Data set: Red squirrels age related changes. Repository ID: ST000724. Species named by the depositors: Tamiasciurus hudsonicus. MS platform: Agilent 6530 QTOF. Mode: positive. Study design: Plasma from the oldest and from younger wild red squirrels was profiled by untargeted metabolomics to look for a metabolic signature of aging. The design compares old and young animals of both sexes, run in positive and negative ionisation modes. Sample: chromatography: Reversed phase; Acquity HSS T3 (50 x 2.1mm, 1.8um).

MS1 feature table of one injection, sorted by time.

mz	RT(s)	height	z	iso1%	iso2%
387.202	355	7.4e3	2	40	-
560.744	358	1.7e4	2	64	-
457.573	358	4.1e3	3	73	-
610.614	358	3.8e3	3	96	-
644.336	360	4.3e3	2	66	-
601.333	360	3.6e3	1	30	-
217.072	361	4.0e3	1	16	-
319.139	362	5.1e3	-	-	-
158.005	363	3.9e3	-	-	-
243.135	367	3.4e3	-	-	-
375.703	367	2.1e4	-	-	-
305.158	367	1.3e4	1	13	5
283.176	367	4.7e3	-	-	-
376.203	367	3.9e3	-	-	-
501.268	367	3.7e3	-	-	-
336.162	370	6.8e3	2	30	-
245.187	373	6.4e3	1	20	-
532.232	373	3.0e3	2	65	-
126.981	375	3.2e3	-	-	-
472.277	375	5.1e3	1	29	8
135.045	376	8.3e3	1	15	-
157.027	376	4.3e3	-	-	-
559.310	377	4.7e3	1	29	8
292.647	377	4.5e3	-	-	-
444.252	377	7.1e3	2	41	-
118.087	378	3.9e3	-	-	-
263.140	378	8.8e3	1	18	-
391.713	379	4.5e3	2	40	-
196.061	382	3.3e3	-	-	-
203.140	387	6.2e3	1	14	-
256.658	389	3.0e3	-	-	-
274.630	389	5.7e3	-	-	-
160.134	390	2.3e4	1	12	-
532.287	390	8.9e3	1	33	-
246.652	390	8.9e3	2	30	-
114.129	390	6.4e3	1	11	-
385.127	390	6.5e3	1	22	6
380.172	390	4.4e3	1	25	-
317.140	391	3.2e3	-	-	-
171.100	391	9.2e3	1	11	-
